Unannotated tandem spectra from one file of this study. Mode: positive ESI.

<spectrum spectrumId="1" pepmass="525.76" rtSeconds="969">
<mz>314.19 341.21 365.01 378.23 381.15 393.26 396.12 409.22 410.26 411.21 412.18 424.32 425.17 427.15 428.26 436.22 439.35 465.10 467.08 479.15 480.26 481.23 489.24 506.26 507.20 508.19 509.28 515.39</mz>
<intensity>115 226 100 83 129 87 113 325 223 105 84 116 183 133 110 96 110 125 99 93 205 210 86 833 999 417 163 87</intensity>
</spectrum>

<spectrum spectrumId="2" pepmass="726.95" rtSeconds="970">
<mz>525.44 526.43 579.24 595.35 598.20 606.25 607.30 608.31 609.20 610.35 611.34 612.25 625.41 636.13 652.18 653.33 666.01 669.23 681.34 682.27 683.24 690.19 691.37 696.10 707.33 708.28 709.23 710.29</mz>
<intensity>119 78 85 71 71 78 194 89 87 89 67 90 107 79 80 70 96 65 129 181 79 96 65 68 521 999 582 165</intensity>
</spectrum>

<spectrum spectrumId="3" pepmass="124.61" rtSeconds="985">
<mz>69.84 79.97 81.06 81.91 82.79 83.85 94.96 95.87 96.79 100.89 105.94 106.98</mz>
<intensity>999 34 23 52 237 59 57 254 247 75 75 94</intensity>
</spectrum>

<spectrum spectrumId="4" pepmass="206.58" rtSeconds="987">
<mz>110.01 122.05 122.86 132.96 134.86 135.99 137.06 145.97 147.01 150.09 151.05 160.06 160.95 162.03 163.13 164.03 165.09 176.05 177.05 178.11 178.99 188.07 188.96 189.89 190.97 196.50 197.26 198.05</mz>
<intensity>46 31 22 24 218 46 83 66 79 32 26 101 173 438 73 134 203 78 31 210 515 523 999 696 41 61 80 82</intensity>
</spectrum>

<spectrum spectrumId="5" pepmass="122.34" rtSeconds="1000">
<mz>79.82 80.87 81.84 92.97 93.86 94.86 103.97 104.99 105.90</mz>
<intensity>22 116 76 61 130 999 44 31 65</intensity>
</spectrum>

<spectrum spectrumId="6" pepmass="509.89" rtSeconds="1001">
<mz>329.01 330.05 347.20 364.22 365.08 366.13 389.10 392.45 419.16 465.03 475.12 476.26 490.49 491.16 492.16 493.27</mz>
<intensity>241 34 20 32 999 130 61 25 46 23 170 34 23 259 82 40</intensity>
</spectrum>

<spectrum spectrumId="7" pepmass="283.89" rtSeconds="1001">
<mz>135.95 151.89 154.03 168.06 169.99 182.99 184.06 191.95 192.79 211.13 219.10 222.97 224.03 235.11 237.05 238.01 238.99 240.10 247.02 247.98 253.23 255.14 256.00 265.03 265.99 266.97 273.43 274.03</mz>
<intensity>46 127 96 42 149 50 40 78 524 53 171 105 103 78 172 163 387 111 103 119 40 65 62 999 579 93 216 206</intensity>
</spectrum>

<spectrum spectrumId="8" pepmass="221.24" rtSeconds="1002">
<mz>116.87 132.91 134.85 135.95 139.02 150.06 151.12 159.00 159.99 160.99 162.01 162.91 173.98 174.97 175.97 176.92 178.05 179.03 191.00 192.02 193.06 194.07 199.93 201.96 202.93 203.97 205.09 211.37</mz>
<intensity>477 257 41 38 31 40 47 222 74 74 31 40 59 177 999 593 174 48 38 131 154 67 41 353 573 259 56 66</intensity>
</spectrum>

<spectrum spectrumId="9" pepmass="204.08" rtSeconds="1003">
<mz>73.73 108.95 119.87 129.91 146.96 147.87 149.05 157.08 158.97 160.03 160.95 162.10 175.02 175.94 177.15 184.98 185.96 187.16 193.13</mz>
<intensity>46 29 70 61 32 29 26 228 410 255 41 63 308 999 110 762 250 37 43</intensity>
</spectrum>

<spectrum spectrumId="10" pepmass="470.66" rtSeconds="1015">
<mz>226.14 308.30 324.24 339.12 341.05 350.25 353.04 354.15 355.11 356.12 373.21 380.10 409.18 410.20 411.18 411.95 425.45 426.21 427.21 434.22 439.94 441.39 442.25 451.29 452.18 453.25 454.17 460.68</mz>
<intensity>66 158 68 93 100 316 47 60 237 57 98 66 117 106 48 99 81 223 235 249 135 129 109 198 999 611 72 167</intensity>
</spectrum>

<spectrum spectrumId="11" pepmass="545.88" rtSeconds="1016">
<mz>227.16 303.30 319.22 345.17 361.23 383.20 385.29 398.03 401.20 414.12 417.21 425.22 426.20 427.27 429.07 430.20 447.23 448.23 500.20 501.23 502.29 510.32 515.26 526.20 527.16 528.18 529.14 535.99</mz>
<intensity>106 171 117 106 227 118 263 124 161 166 137 190 101 332 197 162 166 129 111 242 170 144 117 532 999 706 367 132</intensity>
</spectrum>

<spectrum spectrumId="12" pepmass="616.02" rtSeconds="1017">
<mz>247.03 302.24 351.23 358.08 369.21 376.14 398.16 415.31 435.08 466.14 483.26 484.22 498.35 500.21 501.24 502.27 518.25 519.25 554.32 557.24 571.22 572.15 580.42 585.20 597.26 598.22 599.17 606.31</mz>
<intensity>234 36 127 83 176 85 40 65 43 45 80 67 37 187 49 44 246 103 87 175 96 51 129 32 999 705 176 49</intensity>
</spectrum>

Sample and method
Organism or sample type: Streptomyces coelicolor
Mass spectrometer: LTQ FT
Preparation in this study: nanoDESI-MS directly from colonies on agar; polar and non-polar extraction solvents; LTQ FT instrument.
Time: day 5
Treatment: HYM signaling metabolite
Method: nanoDESI-MS polar
Material: colony on agar
Study: Streptomyces coelicolor vs. bacterial signaling molecules
Repository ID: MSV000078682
